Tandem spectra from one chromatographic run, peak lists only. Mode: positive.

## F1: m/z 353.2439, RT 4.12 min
99.0494, 0.22
103.0545, 0.31
121.1060, 0.29
149.0034, 0.27
152.0619, 0.25
155.1053, 0.24
163.0946, 0.22
169.0826, 0.28
173.1031, 0.25
213.1139, 0.26
225.1444, 0.29
234.9688, 0.22
249.1094, 0.25
253.1106, 0.26
262.1769, 0.22
287.1571, 0.26
291.0786, 0.26
293.1753, 0.25
310.1742, 0.24
323.0939, 0.22
335.2061, 0.25
351.2179, 1.00

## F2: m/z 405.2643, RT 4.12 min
105.0312, 0.02
105.0705, 0.03
123.0457, 0.03
125.0971, 0.11
135.0801, 0.03
171.1013, 0.10
189.1125, 0.09
193.1232, 0.03
199.1348, 0.06
217.1435, 0.29
218.1425, 0.04
227.1284, 0.26
245.0933, 0.03
245.1392, 0.32
246.1401, 0.08
293.2124, 0.04
369.2272, 0.25
370.2319, 0.05
385.2434, 0.03
387.2377, 1.00
388.2405, 0.30
389.2461, 0.07

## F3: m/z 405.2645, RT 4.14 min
125.0969, 0.07
143.1055, 0.08
171.1015, 0.12
173.1141, 0.03
189.1116, 0.11
190.1154, 0.05
199.1314, 0.05
207.0994, 0.04
217.1075, 0.03
217.1423, 0.20
227.1278, 0.17
228.1295, 0.04
245.1371, 0.25
246.1433, 0.04
313.1955, 0.07
369.2262, 0.28
370.2309, 0.04
371.2384, 0.05
387.2378, 1.00
388.2404, 0.28
389.2417, 0.07
403.2231, 0.03

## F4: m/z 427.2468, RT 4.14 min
97.1040, 0.37
143.1048, 0.37
151.0123, 0.33
156.0054, 0.31
171.0947, 0.34
225.1473, 0.42
227.0307, 0.36
233.0678, 0.40
233.1498, 0.33
252.0836, 0.37
257.1118, 0.39
263.0661, 0.46
283.1784, 0.31
288.0607, 0.37
313.0838, 0.39
376.1003, 0.39
383.1751, 0.39
391.2096, 0.34
395.2468, 0.33
408.3422, 0.33
425.2094, 1.00
425.2488, 0.39

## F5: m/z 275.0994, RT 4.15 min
105.0725, 0.89
129.9345, 0.86
131.0906, 0.75
158.0184, 0.71
167.0437, 0.71
170.0767, 0.86
177.1707, 1.00
186.0658, 0.86
186.9918, 0.89
193.1342, 0.89
209.1243, 0.71
211.9341, 0.75
214.1221, 0.79
215.1766, 0.82
223.1737, 0.75
227.0606, 0.75
235.1303, 0.89
239.9227, 0.86
252.0520, 0.89
252.1183, 0.96
257.2528, 0.89
260.1269, 0.75

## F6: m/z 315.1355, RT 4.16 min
105.0324, 0.30
106.0373, 0.13
120.0907, 0.08
149.0588, 1.00
150.0623, 0.10
151.0416, 0.08
174.1483, 0.09
183.0569, 0.07
183.9780, 0.09
197.1196, 0.07
201.1005, 0.07
201.1485, 0.07
232.1702, 0.07
233.1680, 0.07
235.0602, 0.09
235.1681, 0.08
279.1943, 0.08
282.2758, 0.08
294.9106, 0.07
295.2350, 0.07
298.0704, 0.07
313.2104, 0.08

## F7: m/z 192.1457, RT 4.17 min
91.0552, 0.37
112.9935, 0.19
119.0489, 1.00
119.0884, 0.18
120.0543, 0.43
127.1147, 0.18
130.9973, 0.18
135.1161, 0.17
149.0058, 0.21
149.9392, 0.18
149.9660, 0.21
152.0893, 0.23
152.9487, 0.20
153.0224, 0.23
160.0744, 0.22
161.0620, 0.19
167.9777, 0.43
170.0612, 0.19
175.0231, 0.22
178.9882, 0.18
187.1087, 0.23
190.1287, 0.19

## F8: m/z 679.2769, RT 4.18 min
105.0338, 0.07
223.1351, 0.08
263.0403, 0.07
334.1751, 0.09
337.1035, 0.59
338.1151, 0.09
365.1349, 1.00
366.1378, 0.29
388.2383, 0.07
452.2345, 0.08
457.2885, 0.10
465.2994, 0.08
465.7841, 0.08
470.9691, 0.08
474.5659, 0.08
481.5299, 0.09
482.4946, 0.08
497.9499, 0.07
543.6478, 0.08
596.8276, 0.08
624.2784, 0.07
658.8677, 0.08

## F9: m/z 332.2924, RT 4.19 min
105.0329, 0.26
105.0725, 0.05
106.0343, 0.06
120.0645, 0.06
122.1079, 0.05
125.0564, 0.06
144.0648, 0.07
145.0521, 0.06
149.0593, 1.00
150.0645, 0.05
181.1252, 0.05
184.1317, 0.07
206.0078, 0.06
236.1191, 0.06
246.1526, 0.06
250.1994, 0.07
257.1564, 0.06
266.9964, 0.08
281.0464, 0.10
314.2686, 0.18
330.1977, 0.06
330.2617, 0.13

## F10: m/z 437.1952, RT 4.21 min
128.0602, 0.14
162.0603, 0.13
172.1026, 0.13
173.1135, 0.14
181.0529, 0.14
189.0200, 0.14
235.1327, 0.24
236.1326, 0.19
261.1830, 0.14
273.0953, 0.15
295.1565, 0.15
297.0861, 0.15
302.1312, 0.15
317.1350, 0.14
318.1382, 0.17
357.1847, 0.15
377.1568, 1.00
378.1551, 0.46
405.2369, 0.14
415.1927, 0.16
435.1431, 0.17
435.2692, 0.21

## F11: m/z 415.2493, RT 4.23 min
116.0594, 0.11
124.0512, 0.11
125.0957, 0.21
126.0981, 0.15
143.1095, 0.12
171.1028, 0.41
179.0042, 0.11
189.1125, 0.64
227.1280, 1.00
229.1416, 0.13
231.1383, 0.11
233.0830, 0.11
261.1107, 0.37
297.1581, 0.11
298.1528, 0.12
309.1196, 0.15
316.2155, 0.11
334.0857, 0.13
372.6725, 0.12
397.2208, 0.27
399.2310, 0.18
413.2757, 0.11

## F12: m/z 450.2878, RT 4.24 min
125.0275, 0.05
125.0957, 0.07
126.1046, 0.04
135.0802, 0.04
161.0537, 0.05
179.1398, 0.04
182.0763, 0.04
189.0544, 0.10
227.1264, 0.57
228.1321, 0.07
245.1377, 1.00
246.1378, 0.15
305.1106, 0.04
321.1953, 0.05
361.2846, 0.04
397.2202, 0.26
398.2234, 0.08
415.2318, 0.52
416.2318, 0.14
417.2375, 0.04
422.6968, 0.04
433.2076, 0.06

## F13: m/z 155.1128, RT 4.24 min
91.0514, 0.13
93.0332, 0.05
95.0507, 0.05
95.0870, 0.07
96.0879, 0.05
97.0628, 0.04
99.0444, 0.08
101.0460, 0.05
107.0846, 0.06
108.0908, 0.05
109.0672, 0.09
109.1014, 1.00
110.1051, 0.14
111.0428, 0.09
111.1098, 0.04
113.0582, 0.08
119.0873, 0.09
131.0496, 0.05
135.0838, 0.05
137.0972, 0.44
138.0987, 0.08
151.0074, 0.04

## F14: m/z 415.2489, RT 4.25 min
117.0033, 0.16
117.0683, 0.14
121.0622, 0.13
136.0862, 0.13
153.0913, 0.15
167.1045, 0.13
183.0972, 0.17
189.1193, 0.19
211.1331, 0.14
255.1326, 0.21
259.0985, 0.16
261.1100, 1.00
266.1060, 0.15
293.2603, 0.14
297.1169, 0.14
325.2343, 0.14
344.6854, 0.17
371.2115, 0.15
381.2574, 0.14
385.1963, 0.14
397.2239, 0.17
413.1871, 0.19

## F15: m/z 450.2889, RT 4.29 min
107.0835, 0.03
111.0805, 0.03
125.0974, 0.06
184.0697, 0.02
189.1097, 0.03
227.0569, 0.07
227.1285, 0.54
228.1298, 0.09
229.1353, 0.04
245.0696, 0.04
245.1386, 0.37
246.1401, 0.06
290.1634, 0.03
397.2231, 0.24
398.2265, 0.06
415.2319, 1.00
415.3130, 0.03
416.2337, 0.24
417.2394, 0.04
433.2095, 0.03
433.2479, 0.03
447.2317, 0.03

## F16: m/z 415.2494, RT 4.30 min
101.0919, 0.09
104.1086, 0.10
117.0714, 0.08
121.0425, 0.08
125.0958, 0.08
153.0906, 0.12
155.1027, 0.08
171.1017, 1.00
189.1135, 0.34
190.1145, 0.08
205.0870, 0.09
213.1311, 0.09
227.0575, 0.11
227.1277, 0.42
261.1101, 0.10
264.1021, 0.08
303.0856, 0.08
310.1074, 0.09
325.1195, 0.09
354.2745, 0.09
379.2459, 0.09
397.2295, 0.11

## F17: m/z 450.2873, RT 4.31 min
107.0504, 0.09
109.0987, 0.07
125.0941, 0.11
135.0421, 0.07
171.1010, 0.15
187.9772, 0.08
211.0608, 0.07
216.0870, 0.09
227.1280, 0.66
228.1318, 0.20
245.1387, 0.48
247.1486, 0.08
294.2041, 0.07
307.1524, 0.08
374.1399, 0.08
385.2235, 0.08
387.2162, 0.07
397.2203, 0.41
415.2317, 1.00
416.2335, 0.30
419.2780, 0.08
435.2548, 0.09

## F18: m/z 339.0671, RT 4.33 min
105.0724, 0.03
113.0589, 0.03
124.9985, 0.03
125.0630, 0.03
126.1035, 0.04
157.0526, 0.03
171.1024, 0.03
182.9411, 0.03
191.1443, 0.03
195.0065, 0.03
207.1021, 0.04
211.0965, 0.06
232.1095, 0.03
257.1180, 0.03
266.9921, 0.03
269.9935, 0.03
315.1732, 0.03
319.0039, 0.03
336.2258, 0.03
337.1043, 1.00
337.1581, 0.05
337.2364, 0.04

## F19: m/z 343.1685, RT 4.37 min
105.0331, 0.65
106.0354, 0.08
124.0557, 0.09
137.0551, 0.09
157.1249, 0.08
163.0753, 1.00
164.0777, 0.19
165.0735, 0.09
189.0956, 0.08
195.1363, 0.08
217.0678, 0.08
234.0919, 0.08
251.2100, 0.10
257.0991, 0.09
258.1075, 0.08
271.0981, 0.09
299.1356, 0.10
300.1474, 0.08
303.1343, 0.08
306.2091, 0.10
311.2234, 0.10
343.1701, 0.14

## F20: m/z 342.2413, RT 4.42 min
105.0334, 0.51
114.0867, 0.07
149.1262, 0.06
163.0757, 1.00
164.0785, 0.14
189.1158, 0.06
193.0624, 0.06
211.1332, 0.07
212.0732, 0.07
221.1468, 0.07
228.1245, 0.06
251.9385, 0.06
288.1634, 0.06
291.1915, 0.07
307.1891, 0.09
317.1249, 0.07
324.2158, 0.14
325.1987, 0.06
325.2261, 0.07
331.6663, 0.06
340.1126, 0.06
340.2556, 0.08

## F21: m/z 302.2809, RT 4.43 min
94.0640, 0.04
95.0877, 0.03
97.1021, 0.04
107.0752, 0.06
114.1016, 0.04
153.1234, 0.04
173.1162, 0.04
183.1768, 0.05
224.0271, 0.04
234.2203, 0.06
235.2372, 0.04
236.2358, 0.18
237.2234, 0.04
248.2378, 0.07
264.2309, 0.06
265.1808, 0.07
266.2475, 1.00
267.2497, 0.25
268.2559, 0.06
284.2596, 0.14
285.3004, 0.04
300.0623, 0.09

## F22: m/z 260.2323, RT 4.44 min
105.8504, 0.16
106.0866, 1.00
117.0512, 0.20
123.0788, 0.22
143.1072, 0.26
155.1450, 0.21
179.0016, 0.16
189.1596, 0.16
190.9989, 0.19
197.0834, 0.16
199.1654, 0.80
200.1756, 0.15
207.1424, 0.18
209.1561, 0.16
219.1026, 0.22
220.0100, 0.18
242.2144, 0.26
245.0716, 0.19
258.0341, 0.17

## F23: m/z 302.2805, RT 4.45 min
109.0987, 0.07
111.1162, 0.04
137.0635, 0.05
141.0879, 0.04
181.1252, 0.04
183.1740, 0.05
184.1831, 0.05
198.0727, 0.04
200.2032, 0.07
201.2087, 0.04
219.0908, 0.04
236.2385, 0.19
237.2480, 0.07
249.2192, 0.08
263.0436, 0.04
263.1790, 0.04
265.0272, 0.04
266.2472, 1.00
267.2505, 0.13
268.2511, 0.06
281.1546, 0.05
284.2601, 0.13

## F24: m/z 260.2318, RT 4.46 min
106.0867, 0.49
123.1185, 0.20
146.1221, 0.22
151.0417, 0.23
172.0087, 0.23
181.0610, 0.28
187.0245, 0.20
194.0776, 0.20
199.1668, 1.00
213.1110, 0.28
216.0818, 0.22
219.0996, 0.20
225.0489, 0.30
242.2040, 0.21

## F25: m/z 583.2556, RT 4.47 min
91.0559, 0.56
102.0678, 0.54
109.0697, 0.46
129.0657, 0.46
146.0927, 0.48
147.0778, 0.48
161.0920, 0.46
190.0959, 0.62
199.1262, 0.48
205.0928, 0.60
223.1530, 0.52
261.1156, 0.76
283.1417, 0.56
295.6965, 0.50
296.0932, 0.50
337.0997, 0.78
365.1353, 0.92
417.1924, 0.56
445.1383, 0.52
518.7443, 0.50
525.1718, 0.54
581.3622, 1.00

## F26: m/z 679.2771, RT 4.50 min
129.0567, 0.06
163.1454, 0.05
186.1255, 0.06
195.0983, 0.06
231.0538, 0.05
246.1559, 0.05
258.1426, 0.05
271.1505, 0.06
286.1270, 0.05
289.0942, 0.06
337.1045, 0.43
338.1033, 0.11
365.1364, 1.00
365.2070, 0.05
366.1365, 0.23
367.1318, 0.10
377.2232, 0.05
451.0980, 0.05
498.9665, 0.05
540.6573, 0.06
636.0824, 0.06
677.4225, 0.06

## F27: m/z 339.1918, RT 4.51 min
105.0317, 0.02
121.0622, 0.02
124.0867, 0.02
141.0915, 0.03
163.0750, 0.03
177.1629, 0.02
183.1322, 0.02
195.0955, 0.02
239.1289, 0.02
241.0481, 0.02
253.1170, 0.03
259.0731, 0.02
274.1874, 0.02
285.7337, 0.02
290.1533, 0.02
313.0929, 0.03
316.1625, 0.02
323.1331, 0.03
323.1903, 0.02
332.1335, 0.03
337.1053, 1.00
337.1969, 0.03

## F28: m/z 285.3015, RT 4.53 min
93.0716, 0.03
111.1162, 0.03
118.0751, 0.03
118.0968, 0.04
121.1005, 0.04
147.0392, 0.03
153.0545, 0.03
167.0617, 0.03
180.0618, 0.03
207.0823, 0.04
209.1762, 0.04
215.2030, 0.03
222.1977, 0.04
230.9933, 0.03
240.2328, 1.00
241.2357, 0.20
242.2466, 0.03
247.1957, 0.03
248.1375, 0.03
261.0128, 0.03
283.1049, 0.03
283.1509, 0.03

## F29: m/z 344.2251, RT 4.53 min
95.0888, 0.10
105.0328, 0.72
106.0358, 0.20
109.0635, 0.08
163.0746, 1.00
163.1048, 0.09
164.0793, 0.21
165.0761, 0.10
171.1103, 0.08
221.1102, 0.08
223.1252, 0.09
232.1054, 0.08
234.1041, 0.10
271.1326, 0.13
272.1319, 0.12
285.1341, 0.11
286.1523, 0.09
296.2541, 0.09
301.1654, 0.17
302.1811, 0.09
328.1811, 0.40
329.1880, 0.13

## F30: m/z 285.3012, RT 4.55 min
95.0848, 0.02
101.0959, 0.02
113.0599, 0.06
123.1162, 0.02
129.0859, 0.02
140.9957, 0.02
141.9630, 0.03
151.1076, 0.02
153.9781, 0.02
167.1387, 0.02
175.0441, 0.02
176.0583, 0.02
181.0582, 0.02
181.1546, 0.02
209.0639, 0.02
223.1707, 0.02
235.1729, 0.02
240.2324, 1.00
241.2360, 0.06
242.2070, 0.03
243.2313, 0.05
263.0692, 0.03

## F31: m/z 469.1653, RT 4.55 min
131.0860, 0.44
161.1125, 0.44
209.1128, 0.40
227.0666, 0.42
233.0758, 0.40
243.1423, 0.44
251.1279, 0.46
261.1035, 0.68
326.6773, 0.46
338.1791, 0.48
341.1325, 0.42
353.2313, 0.50
373.1101, 0.42
380.1286, 0.44
433.2585, 0.74
434.0789, 0.42
435.2188, 0.46
449.2711, 0.56
452.9365, 0.42
463.2001, 0.48
466.2516, 0.76
467.2682, 1.00

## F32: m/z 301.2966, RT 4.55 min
95.0868, 0.03
105.0684, 0.03
109.1028, 0.03
113.0582, 0.04
123.1184, 0.03
127.1057, 0.03
163.0742, 0.02
167.1079, 0.03
173.0637, 0.03
186.0983, 0.03
221.0698, 0.02
227.1295, 0.03
240.0119, 0.03
240.2318, 1.00
241.2345, 0.26
242.1791, 0.03
242.2376, 0.07
254.2463, 0.05
256.1148, 0.03
265.1458, 0.03
267.1883, 0.04
299.3074, 0.03

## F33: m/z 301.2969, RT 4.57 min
113.0579, 0.04
119.0818, 0.05
121.1069, 0.08
123.0831, 0.06
127.0743, 0.05
133.0670, 0.05
134.1034, 0.05
165.0913, 0.06
169.0850, 0.05
173.1317, 0.06
177.0992, 0.06
202.8580, 0.07
219.0318, 0.05
240.2320, 1.00
241.2338, 0.48
254.2578, 0.07
255.1040, 0.06
261.1090, 0.06
267.2684, 0.06
270.0482, 0.05
271.1798, 0.08
281.1811, 0.05

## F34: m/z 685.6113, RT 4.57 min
129.0724, 0.06
183.1742, 0.08
184.0777, 0.05
190.1177, 0.06
191.1553, 0.05
192.0277, 0.07
221.1378, 0.09
226.1238, 0.06
239.0580, 0.09
240.2311, 1.00
241.2382, 0.17
287.0963, 0.06
343.2942, 0.59
344.2989, 0.17
365.2795, 0.06
366.1379, 0.09
366.2808, 0.07
421.2263, 0.06
440.0101, 0.07
503.7697, 0.06
552.6642, 0.06
683.3314, 0.06

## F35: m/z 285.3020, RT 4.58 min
106.0850, 0.29
109.0385, 0.17
117.0877, 0.13
135.1161, 0.16
139.1134, 0.14
141.0689, 0.13
149.1392, 0.13
151.1149, 0.13
155.1399, 0.13
158.0583, 0.15
179.0014, 0.17
181.9985, 0.15
185.0799, 0.13
193.1645, 0.15
211.1128, 0.18
214.2443, 0.17
222.1056, 0.13
229.1987, 0.15
240.2323, 1.00
265.1001, 0.18
265.1435, 0.11
283.1479, 0.11

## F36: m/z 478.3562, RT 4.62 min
107.0834, 0.06
119.0515, 0.06
139.1158, 0.06
162.1008, 0.06
173.0795, 0.06
177.1364, 0.06
180.1018, 0.06
201.0385, 0.06
214.1396, 0.06
221.1113, 0.06
253.0884, 0.05
298.2735, 0.06
299.2747, 0.10
316.2834, 1.00
317.2860, 0.14
323.1295, 0.06
340.2963, 0.06
381.1411, 0.06
442.1357, 0.08
445.3438, 0.06
460.3223, 0.08
475.1855, 0.09

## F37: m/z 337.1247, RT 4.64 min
99.0434, 0.09
99.8861, 0.09
109.0302, 0.09
128.9821, 0.10
147.0792, 0.11
180.0004, 0.10
191.0812, 0.09
202.0801, 0.09
204.9305, 0.10
204.9505, 0.11
225.0309, 0.10
251.0839, 0.10
279.0615, 0.11
295.1223, 0.17
317.1920, 0.10
317.2805, 0.10
318.2197, 0.10
319.2278, 0.10
321.2487, 0.10
331.2499, 0.09
335.1791, 0.26
335.2185, 1.00

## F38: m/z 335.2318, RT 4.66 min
105.0704, 0.38
106.0366, 0.38
134.0966, 0.34
149.0594, 1.00
150.0615, 0.33
155.1102, 0.43
155.9856, 0.41
187.0326, 0.41
207.1395, 0.52
217.0854, 0.39
222.0969, 0.39
240.1507, 0.33
246.1465, 0.41
248.0122, 0.48
260.7077, 0.33
261.1284, 0.36
275.0077, 0.33
289.0908, 0.44
294.2111, 0.33
311.1956, 0.44
316.7744, 0.33
318.2163, 0.41

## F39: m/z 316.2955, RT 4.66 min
93.0716, 0.07
105.0331, 0.22
106.0366, 0.13
108.0794, 0.08
137.1110, 0.08
149.0608, 1.00
153.0938, 0.08
183.1295, 0.07
187.1468, 0.08
199.0785, 0.07
250.2536, 0.09
251.2541, 0.08
261.0481, 0.08
263.2403, 0.09
265.1534, 0.08
275.0915, 0.09
278.1174, 0.08
280.2607, 0.29
298.2696, 0.10
301.1092, 0.08
303.0305, 0.08
314.1400, 0.11

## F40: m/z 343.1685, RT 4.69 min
105.0331, 0.38
106.0411, 0.07
108.0836, 0.06
115.0574, 0.06
125.0942, 0.06
133.0832, 0.06
149.0617, 0.12
163.0757, 1.00
164.0774, 0.12
165.0812, 0.06
170.1053, 0.06
171.1025, 0.07
230.9118, 0.07
233.1256, 0.06
237.0948, 0.07
240.2327, 0.29
241.2317, 0.07
289.1801, 0.10
306.1292, 0.08
307.1817, 0.11
341.1254, 0.06
341.2674, 0.09

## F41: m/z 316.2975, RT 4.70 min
94.0643, 0.02
105.0340, 0.08
106.0656, 0.03
107.0732, 0.03
149.0598, 0.35
150.0633, 0.02
197.1891, 0.05
214.2176, 0.04
250.2529, 0.18
251.2565, 0.05
262.2518, 0.03
263.2374, 0.04
279.1981, 0.03
280.1886, 0.02
280.2633, 1.00
281.2664, 0.24
292.0665, 0.02
298.2731, 0.10
299.2809, 0.03

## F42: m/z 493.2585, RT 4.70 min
105.0317, 0.69
119.0869, 0.56
121.1049, 0.67
129.9707, 0.56
166.0097, 0.72
193.1204, 0.59
195.0982, 0.54
201.1316, 0.62
210.1232, 0.90
211.0927, 0.64
212.2382, 0.56
213.0674, 0.59
249.1188, 0.56
269.1277, 0.69
348.1047, 0.56
373.2332, 0.64
376.2082, 0.69
431.2379, 0.56
446.2800, 0.56
490.3379, 0.56
491.2896, 0.56
491.3260, 1.00

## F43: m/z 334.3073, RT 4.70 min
95.0500, 0.08
105.0312, 0.17
106.0366, 0.08
109.0634, 0.09
119.0927, 0.10
144.0863, 0.11
149.0602, 1.00
150.0626, 0.33
151.0979, 0.09
184.0347, 0.09
201.1316, 0.11
223.0936, 0.09
227.0188, 0.08
237.1927, 0.10
251.2394, 0.09
265.0207, 0.07
279.2409, 0.09
291.1973, 0.08
311.1834, 0.08
316.2830, 0.19
323.0831, 0.09
332.3152, 0.09

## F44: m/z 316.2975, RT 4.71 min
105.0331, 0.04
107.0723, 0.03
123.1147, 0.03
149.0592, 0.19
150.0634, 0.05
197.1886, 0.07
214.2133, 0.02
250.2510, 0.10
251.2551, 0.03
262.2512, 0.02
263.2374, 0.04
268.2617, 0.02
278.2471, 0.04
280.2636, 1.00
281.2654, 0.22
298.2727, 0.12
299.2761, 0.02

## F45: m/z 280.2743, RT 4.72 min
106.0612, 0.56
107.0463, 0.65
119.0840, 0.56
120.0798, 0.59
148.0390, 0.68
185.0989, 0.62
188.9899, 0.59
205.1184, 0.88
212.9832, 0.71
241.0789, 0.56
243.1734, 0.56
250.2542, 0.82
254.9453, 0.68
258.1074, 0.71
261.1871, 0.53
263.1670, 0.68
268.8831, 0.76
278.1813, 1.00
278.2408, 0.47
278.2815, 0.82

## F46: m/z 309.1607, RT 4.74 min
107.0495, 0.53
118.0417, 0.42
119.0508, 0.40
127.0386, 0.40
132.0887, 0.39
133.0619, 0.61
137.0607, 0.78
147.0431, 0.57
149.0616, 0.38
153.0707, 0.65
161.0584, 0.67
162.0678, 0.57
180.0912, 0.51
203.1018, 0.56
205.0616, 0.57
235.0817, 1.00
255.0997, 0.57
263.2037, 0.54
267.0949, 0.50
277.1228, 0.43
281.1580, 0.40
293.2071, 0.43

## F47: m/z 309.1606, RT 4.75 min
107.0466, 0.57
131.0509, 0.68
133.0652, 0.48
135.0803, 0.48
137.0584, 0.73
147.0416, 0.72
149.0603, 0.47
157.0989, 0.40
161.0561, 0.82
162.0664, 0.85
163.0731, 0.39
178.0736, 0.48
185.0956, 1.00
215.1008, 0.51
229.0867, 0.39
235.0755, 0.76
236.0775, 0.48
249.1272, 0.59
255.1006, 0.66
267.0964, 0.88
277.1222, 0.75
289.1819, 0.58

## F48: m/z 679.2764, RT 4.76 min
185.1328, 0.06
214.1310, 0.06
250.1524, 0.08
258.1204, 0.07
271.1768, 0.07
312.1032, 0.06
335.2198, 0.08
337.1029, 0.65
338.1076, 0.14
349.2017, 0.07
365.1346, 1.00
366.1383, 0.26
371.2195, 0.07
384.9665, 0.06
395.2312, 0.06
411.2201, 0.12
419.2012, 0.07
533.2126, 0.08
575.7191, 0.07
601.8805, 0.07
620.4051, 0.06
628.4836, 0.08

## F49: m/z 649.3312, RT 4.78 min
111.0436, 0.39
113.0590, 0.13
125.0698, 0.08
127.0765, 0.20
134.1289, 0.09
155.0702, 1.00
173.0805, 0.23
175.0785, 0.13
217.1051, 0.33
227.1465, 0.08
246.1591, 0.09
270.1825, 0.08
337.1039, 0.67
339.0503, 0.13
345.1454, 0.10
401.7004, 0.09
425.7234, 0.11
433.2092, 0.17
539.9460, 0.09
575.5522, 0.09
605.2738, 0.14
606.2867, 0.17

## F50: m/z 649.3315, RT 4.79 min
105.0705, 0.07
111.0448, 0.32
127.0733, 0.16
135.0816, 0.07
137.0606, 0.10
147.0442, 0.07
155.0710, 1.00
156.0718, 0.11
165.0864, 0.12
173.0801, 0.12
207.0338, 0.07
217.1078, 0.21
219.1380, 0.07
227.1371, 0.09
273.1614, 0.07
325.1057, 0.07
337.1055, 0.55
365.1368, 0.10
527.2520, 0.10
581.1611, 0.07
605.2803, 0.11
606.2875, 0.10

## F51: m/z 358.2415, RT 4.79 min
105.0330, 0.11
134.0944, 0.05
163.0764, 0.42
164.0797, 0.05
194.0973, 0.07
208.1126, 0.06
221.1102, 0.07
222.1112, 0.05
235.1218, 0.09
237.1376, 0.09
251.1541, 0.10
272.1468, 0.07
283.1185, 0.06
298.1471, 0.09
299.1534, 0.06
314.1771, 0.06
315.1880, 0.09
326.1657, 0.23
327.1706, 0.10
342.1965, 1.00
343.2000, 0.31
344.2034, 0.07

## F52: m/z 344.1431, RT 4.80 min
105.0329, 0.33
111.0450, 0.07
115.0807, 0.05
137.0599, 0.05
155.0700, 0.09
163.0278, 0.06
163.0758, 1.00
164.0778, 0.20
181.0799, 0.05
183.1781, 0.05
207.0567, 0.05
211.1391, 0.06
236.0858, 0.05
263.0793, 0.06
265.0922, 0.06
309.2052, 0.08
315.1984, 0.05
323.6697, 0.06
324.2316, 0.06
327.2746, 0.05
341.2615, 0.05
342.3496, 0.05

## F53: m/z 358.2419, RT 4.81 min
105.0335, 0.11
163.0755, 0.56
164.0790, 0.06
194.0982, 0.04
208.1185, 0.04
222.1146, 0.04
235.1239, 0.06
237.1371, 0.10
270.1319, 0.05
272.1411, 0.05
298.1458, 0.05
301.1696, 0.05
312.1485, 0.05
314.1811, 0.10
315.1789, 0.04
326.1640, 0.07
327.1732, 0.10
328.1781, 0.06
342.1971, 1.00
343.2012, 0.22
346.1621, 0.04
356.2791, 0.03

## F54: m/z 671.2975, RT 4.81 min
123.1097, 0.04
155.0683, 0.04
159.0775, 0.04
173.1162, 0.04
195.0678, 0.04
221.0405, 0.04
255.1678, 0.04
261.1061, 0.04
267.1777, 0.04
281.1548, 0.04
288.0609, 0.04
288.2825, 0.06
298.1668, 0.04
344.6710, 0.04
464.1169, 0.04
480.1700, 0.04
530.5165, 0.05
549.2332, 0.04
633.6381, 0.04
668.3419, 0.04
669.2658, 0.15
671.2878, 1.00

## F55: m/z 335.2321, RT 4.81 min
95.0539, 0.33
105.0347, 0.44
106.0367, 0.39
133.0993, 0.33
149.0574, 1.00
150.0610, 0.33
169.1525, 0.39
180.0646, 0.34
188.1519, 0.36
195.9491, 0.34
196.9914, 0.56
202.1142, 0.38
209.1159, 0.34
232.0250, 0.44
288.2364, 0.53
291.2281, 0.34
298.2630, 0.36
313.0136, 0.34
316.2789, 0.58
323.6518, 0.36
333.1616, 0.52
333.2398, 0.55

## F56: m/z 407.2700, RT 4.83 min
121.0408, 0.72
123.0789, 0.18
149.0667, 0.22
151.1591, 0.20
161.8631, 0.19
167.1107, 0.20
221.0820, 0.18
243.0590, 0.20
263.1309, 0.19
273.0760, 0.17
281.0715, 0.22
282.1526, 0.17
291.1434, 0.21
295.2252, 0.18
313.2143, 0.18
325.1595, 0.18
344.1952, 0.20
351.2132, 0.20
389.2400, 1.00
390.2442, 0.35
390.3139, 0.19
400.2076, 0.18

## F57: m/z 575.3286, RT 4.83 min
191.0924, 0.12
198.1456, 0.11
213.1112, 0.18
227.1267, 0.21
228.1302, 0.12
230.2439, 0.24
245.1378, 0.14
261.1090, 0.24
337.1060, 1.00
338.1075, 0.10
363.2178, 0.18
365.1353, 0.35
366.1341, 0.10
383.2082, 0.29
387.2005, 0.34
388.2021, 0.11
401.2158, 0.33
539.2804, 0.30
540.2928, 0.15
541.2966, 0.12
557.2963, 0.35
559.2987, 0.14

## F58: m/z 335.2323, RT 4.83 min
105.0381, 0.32
106.0383, 0.24
107.0670, 0.28
125.0654, 0.25
146.1799, 0.22
149.0588, 0.47
150.0631, 0.80
178.9937, 0.28
182.9899, 0.25
190.1262, 0.25
207.0825, 0.24
212.2298, 0.28
236.0522, 0.25
253.1393, 0.30
280.2422, 0.23
289.2260, 0.23
291.2214, 0.23
301.0578, 0.23
316.2816, 0.57
320.1988, 0.27
325.6545, 0.28
333.2070, 1.00

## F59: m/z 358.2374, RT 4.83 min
105.0334, 0.30
106.0368, 0.15
111.1142, 0.08
116.0510, 0.07
137.0949, 0.07
142.0864, 0.08
163.0059, 0.08
163.0751, 1.00
164.0797, 0.16
201.0529, 0.08
209.1189, 0.07
221.1068, 0.08
228.1228, 0.08
247.1178, 0.08
272.1297, 0.09
305.0902, 0.07
315.1834, 0.09
326.1630, 0.15
342.1986, 0.37
343.2077, 0.23
344.2012, 0.09
356.2762, 0.10

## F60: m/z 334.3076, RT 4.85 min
105.0329, 0.41
149.0600, 1.00
150.0634, 0.13
175.1128, 0.10
187.1008, 0.11
205.0846, 0.10
213.1199, 0.09
225.1148, 0.10
231.0510, 0.17
245.0656, 0.09
253.1394, 0.09
260.1241, 0.12
270.2796, 0.14
276.2128, 0.09
276.2426, 0.09
280.2310, 0.10
282.0257, 0.10
292.8524, 0.12
299.2185, 0.11
316.2821, 0.13
332.2463, 0.10
332.3143, 0.78

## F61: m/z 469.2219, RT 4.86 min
105.0358, 0.32
105.0705, 0.51
117.0662, 0.32
118.0665, 0.35
119.0864, 0.57
137.0947, 0.31
141.1139, 0.60
153.0963, 0.32
190.1178, 0.33
227.0607, 0.33
234.1893, 0.35
239.1289, 0.33
261.1117, 0.32
269.0789, 0.32
299.1666, 0.31
334.0967, 0.33
389.3910, 0.32
401.1027, 0.32
409.1813, 1.00
427.1109, 0.49
441.1956, 0.40
467.2894, 0.40

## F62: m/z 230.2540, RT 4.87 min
101.9413, 0.25
105.0344, 0.57
106.0326, 0.26
107.0525, 0.32
116.9995, 0.49
120.9507, 0.26
123.1163, 0.26
127.0744, 0.42
149.0612, 0.30
150.0649, 0.49
163.0769, 0.28
167.1080, 0.32
181.9503, 0.32
195.1344, 0.28
196.0074, 0.28
199.1206, 0.36
212.2440, 0.22
213.0762, 0.29
213.1052, 0.25
213.2503, 0.34
215.0208, 0.26
228.2632, 1.00

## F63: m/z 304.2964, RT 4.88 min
97.1014, 0.26
99.0414, 0.28
123.1176, 0.35
131.0883, 0.29
151.1150, 0.32
163.0754, 0.27
169.0205, 0.29
169.1265, 0.29
194.0914, 0.27
201.1711, 0.28
211.1476, 0.28
217.0883, 0.27
228.1075, 0.39
234.2166, 0.29
246.0903, 0.27
256.2609, 1.00
263.1435, 0.32
268.1989, 0.29
268.2603, 0.77
285.2062, 0.27
286.2711, 0.60
289.1584, 0.28

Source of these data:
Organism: Homo sapiens
Instrument: maXis
Sample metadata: material: skin swab
Dataset: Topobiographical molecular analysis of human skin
